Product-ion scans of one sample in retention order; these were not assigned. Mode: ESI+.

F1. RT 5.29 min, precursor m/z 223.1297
Dominant: 179.058. Intermediate: 117.071 / 129.075 / 140.080 / 152.048 / 180.067 / 181.068 / 207.051. Minor: 195.057 / 209.013.

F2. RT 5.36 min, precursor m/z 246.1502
Dominant: 159.067 / 172.075 / 244.167. Intermediate: 160.071 / 173.082. Minor: 116.052 / 130.063 / 132.079 / 158.066 / 162.054.

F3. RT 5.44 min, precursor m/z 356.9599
Dominant: 105.034 / 168.993. Intermediate: 97.098 / 109.103 / 120.020 / 121.034 / 143.089 / 147.121 / 169.996 / 355.314.

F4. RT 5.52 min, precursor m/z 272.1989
Dominant: 159.067 / 172.074 / 184.076 / 185.082 / 272.200. Intermediate: 121.106 / 142.075 / 173.082 / 186.093 / 221.089.

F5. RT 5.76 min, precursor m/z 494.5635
Dominant: 494.562. Intermediate: 94.983 / 244.121 / 263.932 / 341.243 / 382.709 / 401.033 / 421.349. Minor: 184.073 / 197.047.

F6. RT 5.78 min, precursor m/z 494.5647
Dominant: 494.565. Intermediate: 95.064 / 128.981 / 180.067 / 187.107 / 198.971 / 270.321 / 297.851 / 341.104 / 399.809.

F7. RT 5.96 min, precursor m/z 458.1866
Dominant: 319.193 / 337.203 / 338.206. Intermediate: 320.194 / 355.209. Minor: 245.234 / 285.151 / 297.033 / 356.211 / 446.894.

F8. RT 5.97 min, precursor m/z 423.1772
Dominant: 142.938. Intermediate: 107.084 / 143.939 / 144.942 / 185.014 / 189.157 / 195.126 / 199.075 / 239.980 / 295.136.

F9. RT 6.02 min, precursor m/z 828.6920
Dominant: 184.072. Intermediate: 204.087 / 264.265 / 648.637. Minor: 148.102 / 185.072 / 282.275 / 599.779 / 618.611 / 774.852.

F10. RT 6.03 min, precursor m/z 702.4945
Dominant: 184.073 / 288.288 / 289.289. Minor: 140.148 / 184.117 / 185.071 / 273.187 / 321.249 / 569.221 / 605.549.

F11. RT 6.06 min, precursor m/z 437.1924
Dominant: 437.190. Intermediate: 141.049 / 154.118 / 158.032 / 162.060 / 249.019 / 315.016 / 324.965 / 349.118 / 434.326.

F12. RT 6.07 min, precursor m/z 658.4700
Dominant: 244.261 / 245.265. Intermediate: 229.193 / 242.277 / 347.152 / 372.181 / 408.172 / 435.135 / 437.194 / 438.199.

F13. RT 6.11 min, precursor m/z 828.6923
Dominant: 184.073. Intermediate: 145.045 / 185.074 / 264.269 / 495.223 / 631.620 / 632.639 / 649.626 / 650.634 / 810.687.

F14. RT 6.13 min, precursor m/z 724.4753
Dominant: 437.193 / 438.198. Intermediate: 184.074. Minor: 175.102 / 303.192 / 311.181 / 409.212 / 439.195 / 555.807 / 563.190.

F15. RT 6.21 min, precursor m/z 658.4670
Dominant: 244.262. Intermediate: 163.061 / 242.288 / 245.262 / 313.145 / 357.202 / 437.194 / 438.193 / 492.228 / 515.367.

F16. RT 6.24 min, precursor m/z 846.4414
Dominant: 119.085 / 415.210 / 437.192. Intermediate: 135.080 / 184.072 / 281.137 / 416.214. Minor: 282.141 / 295.116 / 417.217.

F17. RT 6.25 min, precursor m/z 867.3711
Dominant: 453.167. Intermediate: 454.170 / 455.167. Minor: 152.140 / 265.265 / 415.206 / 437.188 / 454.253 / 456.481 / 650.888.

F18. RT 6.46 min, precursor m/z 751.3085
Dominant: 337.102 / 437.192. Intermediate: 184.070 / 338.105 / 338.302 / 438.196. Minor: 120.082 / 314.285 / 337.218 / 339.237.

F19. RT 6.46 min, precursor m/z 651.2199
Dominant: 337.104. Intermediate: 171.136 / 284.302 / 338.108 / 338.264 / 365.135 / 395.164 / 437.192 / 473.394. Minor: 438.204.

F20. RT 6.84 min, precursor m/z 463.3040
Dominant: 463.300. Intermediate: 121.099 / 129.089 / 163.099 / 176.066 / 252.151 / 292.299 / 310.309 / 320.316 / 342.232.

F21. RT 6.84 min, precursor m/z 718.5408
Dominant: 184.072 / 577.520. Intermediate: 130.051 / 185.082 / 299.961 / 313.004 / 393.259 / 419.189 / 421.194 / 578.520.

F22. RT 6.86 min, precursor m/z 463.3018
Dominant: 463.304. Intermediate: 98.986 / 133.067 / 166.059 / 176.988 / 235.179 / 248.151 / 292.299 / 337.166 / 419.220.

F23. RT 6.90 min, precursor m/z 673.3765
Dominant: 184.072 / 673.376. Intermediate: 185.084 / 227.199 / 315.105 / 321.231 / 341.251 / 381.260 / 504.241 / 527.316.

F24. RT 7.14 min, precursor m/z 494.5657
Dominant: 494.564. Intermediate: 111.101 / 115.041 / 179.174 / 184.071 / 191.175 / 242.283 / 280.198 / 424.362 / 443.108.

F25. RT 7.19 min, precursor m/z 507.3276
Dominant: 507.328. Intermediate: 104.108 / 153.125 / 184.072 / 211.082 / 461.267 / 463.267. Minor: 171.138 / 209.110 / 319.118.

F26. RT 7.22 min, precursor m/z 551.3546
Dominant: 551.353. Intermediate: 163.117 / 167.038 / 184.075 / 199.165 / 208.002 / 271.321 / 279.228 / 371.763 / 416.292.

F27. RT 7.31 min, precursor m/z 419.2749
Dominant: 419.274. Intermediate: 129.090 / 184.075 / 293.129. Minor: 106.074 / 122.096 / 142.059 / 149.025 / 168.077 / 171.062.

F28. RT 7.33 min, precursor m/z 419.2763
Dominant: 419.275. Intermediate: 142.058 / 293.136. Minor: 105.069 / 129.090 / 149.022 / 166.029 / 171.070 / 184.070 / 333.173.

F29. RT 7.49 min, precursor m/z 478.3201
Dominant: 478.323. Minor: 139.028 / 184.069 / 193.065 / 223.030 / 232.098 / 252.142 / 321.227 / 391.257 / 434.253.

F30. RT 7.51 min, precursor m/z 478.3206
Dominant: 478.321. Intermediate: 184.071. Minor: 155.015 / 177.126 / 194.116 / 241.031 / 308.327 / 341.243 / 364.900 / 435.329.

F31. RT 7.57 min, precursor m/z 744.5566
Dominant: 184.072. Intermediate: 603.535 / 604.542. Minor: 195.098 / 207.100 / 542.350 / 601.536 / 602.549 / 605.544 / 606.551.

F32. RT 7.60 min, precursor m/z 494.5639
Dominant: 494.564. Intermediate: 320.333. Minor: 155.017 / 171.059 / 182.151 / 184.077 / 242.284 / 258.285 / 270.315 / 355.318.

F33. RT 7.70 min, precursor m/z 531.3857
Dominant: 531.386. Intermediate: 97.069 / 119.088 / 146.979 / 153.123 / 171.135 / 235.160 / 271.190 / 276.179 / 489.300.

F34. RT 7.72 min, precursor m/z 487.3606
Dominant: 487.359. Minor: 133.065 / 143.108 / 180.948 / 184.074 / 231.045 / 254.241 / 265.271 / 339.227 / 400.688.

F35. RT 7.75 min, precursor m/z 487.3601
Dominant: 487.358. Intermediate: 109.101 / 128.032 / 177.105 / 229.109 / 249.188 / 289.055 / 313.275 / 387.300 / 448.316.

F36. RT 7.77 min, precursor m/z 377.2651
Dominant: 95.087 / 131.003 / 153.019 / 154.938 / 177.060 / 207.186 / 223.130 / 324.263 / 335.171 / 337.206.

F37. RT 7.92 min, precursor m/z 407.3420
Dominant: 184.071 / 264.265. Intermediate: 294.310 / 320.195 / 337.203 / 405.323. Minor: 125.004 / 195.116 / 258.091 / 284.309.

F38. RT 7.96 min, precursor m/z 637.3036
Dominant: 581.237. Intermediate: 107.088 / 184.070 / 264.266 / 305.242 / 325.210 / 337.203 / 525.174 / 583.247 / 637.301.

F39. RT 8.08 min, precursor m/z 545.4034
Dominant: 119.087 / 270.286 / 545.402. Intermediate: 93.071 / 132.110 / 135.082 / 145.014 / 227.217 / 329.203 / 503.297.

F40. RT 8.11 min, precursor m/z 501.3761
Dominant: 501.378. Intermediate: 125.133 / 135.005 / 144.072 / 181.063 / 184.073 / 203.064 / 272.150 / 286.324 / 339.223.

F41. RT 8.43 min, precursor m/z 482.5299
Dominant: 254.277 / 464.520 / 482.530. Intermediate: 129.093 / 185.079 / 188.044 / 262.243 / 282.314 / 341.300 / 480.372.

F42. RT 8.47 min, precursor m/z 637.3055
Dominant: 525.178 / 581.245 / 582.245 / 637.307. Intermediate: 337.022 / 393.086. Minor: 147.116 / 394.091 / 526.181 / 583.252.

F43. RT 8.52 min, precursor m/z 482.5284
Dominant: 482.528. Intermediate: 121.106 / 129.090 / 184.080 / 199.054 / 226.250 / 254.281 / 255.284 / 282.309 / 464.521.

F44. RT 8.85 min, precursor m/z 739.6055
Dominant: 184.071 / 381.296. Intermediate: 382.298. Minor: 146.979 / 185.076 / 186.074 / 187.077 / 383.300 / 682.482 / 683.485.

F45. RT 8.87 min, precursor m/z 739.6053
Dominant: 184.071 / 381.296. Intermediate: 185.077 / 382.300. Minor: 186.075 / 361.267 / 383.296 / 599.499 / 603.533 / 683.486.

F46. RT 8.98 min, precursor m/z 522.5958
Dominant: 522.595. Minor: 179.108 / 184.076 / 228.198 / 253.136 / 267.292 / 282.315 / 465.512 / 483.322 / 520.577.

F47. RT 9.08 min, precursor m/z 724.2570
Dominant: 184.071 / 683.236. Intermediate: 185.076 / 337.276 / 666.485 / 684.238 / 685.229. Minor: 124.999 / 164.006 / 186.078.

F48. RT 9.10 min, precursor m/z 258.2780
Dominant: 175.062. Intermediate: 147.067 / 174.055 / 176.066 / 188.070. Minor: 158.940 / 159.068 / 172.046 / 189.076 / 197.077.

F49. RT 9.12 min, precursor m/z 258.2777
Dominant: 175.062 / 188.070. Intermediate: 147.068 / 176.067 / 186.055. Minor: 135.040 / 146.060 / 174.052 / 189.077 / 216.116.

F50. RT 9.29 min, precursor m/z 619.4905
Dominant: 223.048 / 279.111 / 321.238 / 339.249 / 339.288 / 454.123 / 509.188 / 510.190 / 619.493. Intermediate: 277.032.

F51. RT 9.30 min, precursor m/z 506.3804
Dominant: 132.099 / 254.245 / 255.250 / 506.386. Intermediate: 124.084 / 233.174 / 255.145 / 282.316 / 433.365 / 445.329.

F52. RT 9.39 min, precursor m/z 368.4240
Dominant: 368.423. Intermediate: 174.054 / 176.074 / 184.075 / 264.263 / 352.354 / 366.311. Minor: 116.103 / 141.072 / 211.191.

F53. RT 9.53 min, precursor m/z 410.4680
Dominant: 184.071 / 410.471. Intermediate: 109.103 / 132.100 / 149.127 / 174.052 / 301.141 / 391.398. Minor: 185.991 / 264.263.

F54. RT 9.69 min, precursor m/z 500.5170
Dominant: 497.572 / 500.518. Intermediate: 184.070 / 254.247 / 255.230 / 256.229 / 264.270 / 272.293 / 498.486 / 498.564.

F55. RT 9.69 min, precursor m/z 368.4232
Dominant: 264.271 / 368.424. Intermediate: 109.111 / 151.075 / 175.044 / 184.070 / 185.077 / 213.117 / 223.142 / 282.311.

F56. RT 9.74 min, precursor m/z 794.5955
Dominant: 184.073 / 508.542 / 509.547 / 725.552 / 792.587 / 794.597. Intermediate: 286.308 / 410.477 / 653.543 / 726.573.

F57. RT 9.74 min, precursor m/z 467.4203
Dominant: 226.253 / 241.212 / 254.282 / 322.344. Intermediate: 227.243 / 244.264 / 269.245 / 280.301 / 326.303 / 423.364.

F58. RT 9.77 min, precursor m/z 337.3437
Dominant: 105.069 / 122.103 / 128.111 / 142.115 / 179.176 / 227.201 / 232.148 / 270.316 / 284.291 / 335.218.

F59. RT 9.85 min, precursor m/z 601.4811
Dominant: 321.238 / 601.481. Intermediate: 97.069 / 260.166 / 261.169 / 283.287 / 319.047 / 355.153 / 598.401 / 599.456.

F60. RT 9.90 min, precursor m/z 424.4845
Dominant: 424.483. Intermediate: 184.071 / 296.346 / 422.377. Minor: 139.112 / 140.080 / 211.081 / 296.298 / 378.222 / 422.463.

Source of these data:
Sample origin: Homo sapiens
Mass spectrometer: maXis
Treatment: culture in medium at set pH
Clinical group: cystic fibrosis
Dose: pH 7
Material: cystic fibrosis sputum
Dataset: WinCF pH Experiment Dec 2015
Repository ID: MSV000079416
